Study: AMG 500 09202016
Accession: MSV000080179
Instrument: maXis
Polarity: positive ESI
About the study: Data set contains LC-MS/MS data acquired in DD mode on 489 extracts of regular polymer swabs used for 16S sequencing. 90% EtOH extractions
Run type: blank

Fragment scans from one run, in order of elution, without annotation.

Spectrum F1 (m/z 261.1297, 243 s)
97.0994 9%
236.9299 5%
254.9557 19%
259.1218 13%
261.1280 100%

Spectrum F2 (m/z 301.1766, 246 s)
81.0730 4%
141.1249 3%
144.9896 3%
151.1093 3%
153.1587 3%
171.1035 3%
243.0892 2%
253.1090 2%
266.0255 2%
279.0862 2%
280.0935 3%
284.1175 2%
297.0989 16%
299.1817 5%
301.1767 100%

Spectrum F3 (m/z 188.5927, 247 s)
107.0605 10%
121.9652 9%
149.0729 13%
156.0815 5%
165.0848 57%
177.0853 23%
179.1005 20%
186.0880 100%

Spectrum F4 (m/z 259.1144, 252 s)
139.1497 5%
190.9663 9%
234.9384 5%
259.1175 100%

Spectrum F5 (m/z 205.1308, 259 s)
107.0508 13%
115.0051 12%
125.0770 11%
162.9047 6%
177.0324 17%
178.1169 17%
189.1575 13%
190.1224 8%
205.1285 100%

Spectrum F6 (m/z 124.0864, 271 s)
121.0305 11%
124.0861 100%

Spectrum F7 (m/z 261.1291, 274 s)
80.9474 9%
175.1047 3%
214.0754 12%
220.8755 6%
237.9247 7%
247.1172 6%
257.8188 10%
259.0258 5%
261.1319 100%

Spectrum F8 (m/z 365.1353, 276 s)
90.9735 5%
158.9622 7%
161.1080 5%
187.1304 5%
208.1278 4%
254.7475 2%
255.0755 3%
278.9041 7%
283.2112 4%
305.1684 3%
316.7939 3%
347.9907 9%
348.2457 4%
365.1314 100%

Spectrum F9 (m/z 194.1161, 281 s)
87.0463 5%
135.0436 30%
136.0478 17%
174.9013 9%
194.1145 100%

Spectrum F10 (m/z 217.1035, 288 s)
192.9090 5%
215.0853 11%
217.1049 100%

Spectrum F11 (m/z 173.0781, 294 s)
81.0431 11%
125.0327 8%
161.1084 5%
167.9876 10%
173.0780 100%

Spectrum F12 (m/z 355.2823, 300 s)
141.0163 8%
165.1082 4%
174.1010 9%
177.0860 9%
209.1863 6%
230.1376 5%
282.1276 6%
289.1318 9%
313.2026 5%
317.8637 7%
330.2888 21%
337.1478 7%
337.3244 3%
353.2335 5%
353.2704 8%
355.2841 100%

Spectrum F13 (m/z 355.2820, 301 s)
109.0983 3%
148.0811 3%
184.1069 4%
186.0965 4%
200.1295 8%
226.0952 3%
230.1351 4%
231.1309 2%
242.1351 3%
264.8740 3%
275.0980 3%
276.9499 2%
295.1777 3%
313.2617 3%
314.8405 3%
336.8100 3%
338.2017 2%
344.8227 3%
352.8378 4%
353.2305 3%
353.7209 3%
355.2791 100%

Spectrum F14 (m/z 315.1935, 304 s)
86.0992 9%
159.1138 7%
184.1095 7%
185.8920 6%
240.2344 5%
247.0948 5%
268.8990 3%
269.8916 7%
270.8941 6%
272.8489 8%
275.9214 6%
308.8481 9%
313.1682 5%
313.2361 13%
315.1937 100%

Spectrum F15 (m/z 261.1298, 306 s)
120.9876 5%
139.8808 6%
155.0754 4%
168.8799 3%
226.1277 5%
228.8891 4%
249.9159 4%
261.1301 100%

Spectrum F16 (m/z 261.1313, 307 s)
174.9942 5%
245.1493 6%
261.1303 100%

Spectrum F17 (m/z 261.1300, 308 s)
174.8999 8%
207.9898 6%
236.8839 5%
259.1143 13%
261.1280 100%

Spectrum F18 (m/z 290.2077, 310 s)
167.0977 17%
178.0833 8%
190.0945 14%
219.0944 14%
227.1996 34%
231.1100 12%
231.1732 14%
269.2087 5%
285.8735 9%
290.2077 100%

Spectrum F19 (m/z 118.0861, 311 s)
76.9302 6%
118.0851 100%

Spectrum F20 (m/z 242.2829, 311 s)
200.1229 11%
212.1339 11%
242.2814 100%

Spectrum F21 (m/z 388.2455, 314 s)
119.0840 9%
131.0832 16%
144.0132 7%
163.1476 12%
199.2218 13%
212.1322 8%
252.8717 7%
276.1255 26%
322.8401 12%
338.3858 6%
345.1693 10%
346.1535 10%
355.2054 12%
360.2170 11%
361.2261 10%
374.1031 11%
386.2040 6%
388.2426 100%

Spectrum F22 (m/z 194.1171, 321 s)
89.0615 26%
105.0424 8%
107.0501 16%
133.0820 7%
135.0439 88%
152.0822 15%
166.0914 12%
170.9797 12%
172.9462 10%
176.1016 8%
194.1190 100%

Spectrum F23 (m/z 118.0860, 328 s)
94.9425 13%
118.0863 100%

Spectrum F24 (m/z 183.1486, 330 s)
97.9678 10%
145.0238 13%
153.9650 19%
156.1363 100%
157.1372 11%
159.9756 8%
183.1449 21%

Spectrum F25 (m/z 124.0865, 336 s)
83.0587 5%
124.0868 100%

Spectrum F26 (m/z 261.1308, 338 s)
90.9760 3%
92.0563 3%
199.0735 5%
218.9307 3%
259.1076 7%
261.1297 100%

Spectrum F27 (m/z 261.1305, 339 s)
74.9377 3%
80.9509 6%
80.9868 1%
122.0825 5%
202.8704 3%
204.0853 4%
238.8710 3%
239.8806 3%
259.1137 16%
261.1310 100%

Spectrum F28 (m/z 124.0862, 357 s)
83.0604 6%
124.0856 100%

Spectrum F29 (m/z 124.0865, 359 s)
123.0911 26%
124.0864 100%

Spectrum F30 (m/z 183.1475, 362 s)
97.9638 9%
127.0155 12%
140.0821 11%
156.1373 100%
183.1513 12%

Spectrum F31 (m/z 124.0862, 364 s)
123.0911 14%
124.0869 100%

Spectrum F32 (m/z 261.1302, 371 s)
190.1526 6%
226.8979 7%
236.8905 3%
237.8947 4%
254.9529 3%
259.1127 11%
261.1280 100%

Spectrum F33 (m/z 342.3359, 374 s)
76.0762 100%
77.0777 4%
139.1078 5%
249.2269 6%
283.2619 4%
287.0241 5%
298.0427 5%
324.3228 22%
325.3305 36%
342.3322 78%

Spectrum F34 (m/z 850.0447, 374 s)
86.0939 3%
171.1086 4%
185.9443 8%
188.9289 3%
227.9225 4%
245.9362 12%
247.9273 4%
266.9279 7%
302.9167 3%
317.9296 3%
359.2215 4%
543.9572 4%
563.9526 6%
584.9729 4%
655.9814 7%
675.9860 7%
807.8141 3%
808.0037 100%
809.0126 13%
850.0463 23%

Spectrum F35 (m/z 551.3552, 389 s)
121.0670 2%
133.0676 3%
139.0350 2%
139.0690 2%
167.0727 11%
183.0652 6%
185.0794 12%
186.0837 3%
223.0571 2%
311.2944 4%
379.2054 2%
437.2087 3%
489.3203 2%
491.3336 4%
492.3350 2%
536.7206 2%
548.2824 2%
549.3371 59%
551.3553 100%

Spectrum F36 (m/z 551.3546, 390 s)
139.0823 3%
165.0000 3%
167.0678 11%
185.0816 10%
202.0837 3%
229.9324 4%
263.1311 4%
377.4424 3%
483.0578 3%
549.3404 100%
551.3550 85%

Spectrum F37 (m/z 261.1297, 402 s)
162.0668 6%
190.1240 4%
219.1286 4%
254.9474 2%
259.1256 7%
261.1290 100%

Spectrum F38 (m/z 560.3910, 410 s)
125.1184 2%
133.0268 2%
162.9090 1%
190.1184 2%
204.0966 1%
206.1166 3%
208.1340 1%
218.1140 1%
233.1103 2%
236.1263 1%
254.1432 3%
276.1243 2%
299.7473 2%
303.1426 1%
335.1945 2%
336.1435 4%
358.0843 2%
388.2408 2%
446.7039 2%
448.2594 3%
449.2916 2%
500.3608 5%
557.3884 1%
557.4386 2%
558.2078 1%
558.3798 11%
558.4448 4%
560.3922 100%

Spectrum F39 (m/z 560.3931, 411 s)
113.1297 2%
135.1178 3%
163.1156 3%
172.1719 2%
181.1416 2%
189.1093 2%
190.1194 2%
205.1693 2%
252.1202 2%
256.0948 2%
276.1194 5%
278.1360 3%
303.1473 2%
335.1943 5%
336.1422 2%
388.2400 5%
389.2418 4%
419.1938 3%
448.2708 5%
500.3681 3%
515.2830 2%
522.5013 2%
542.4487 2%
557.4444 15%
557.5225 2%
558.3807 28%
558.4436 10%
560.3935 100%

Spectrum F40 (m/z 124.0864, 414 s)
107.0601 2%
124.0874 100%

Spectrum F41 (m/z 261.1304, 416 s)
217.0406 6%
238.8831 4%
259.1100 10%
261.1309 100%

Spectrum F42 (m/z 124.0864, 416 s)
83.0581 10%
124.0861 100%

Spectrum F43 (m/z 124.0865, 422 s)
83.0592 8%
124.0859 100%

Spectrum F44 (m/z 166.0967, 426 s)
124.0875 43%
125.0920 12%
142.9685 15%
148.0862 11%
166.0985 100%

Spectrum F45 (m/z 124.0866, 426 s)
83.0587 3%
124.0868 100%

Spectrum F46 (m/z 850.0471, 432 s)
149.9466 5%
243.9425 4%
246.9184 6%
247.9306 3%
299.9320 3%
319.9315 4%
339.9310 4%
655.9663 4%
675.9797 4%
791.5720 5%
796.5068 3%
808.0023 100%
809.0027 13%
850.0456 13%

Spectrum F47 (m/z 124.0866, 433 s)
83.0615 11%
107.0589 3%
124.0873 100%

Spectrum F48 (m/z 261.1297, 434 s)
136.0898 5%
202.0790 5%
259.1166 5%
259.1616 6%
261.1300 100%

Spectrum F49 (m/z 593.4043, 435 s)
121.0630 3%
135.1069 4%
149.0602 7%
185.1495 3%
193.0854 5%
195.0648 4%
208.1166 2%
208.9085 4%
211.0656 3%
213.0742 10%
213.9649 3%
229.0620 4%
230.1121 3%
262.1237 3%
285.1172 3%
293.7257 5%
307.1187 4%
309.1209 3%
311.3068 4%
369.1478 2%
456.3447 2%
478.8300 3%
481.2786 6%
481.7098 4%
590.3757 3%
590.4836 3%
591.3891 51%
593.4042 100%

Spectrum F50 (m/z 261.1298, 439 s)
203.0519 4%
234.0983 9%
259.1124 5%
261.1296 100%

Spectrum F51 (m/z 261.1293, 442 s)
161.0708 8%
206.1202 14%
261.1302 100%
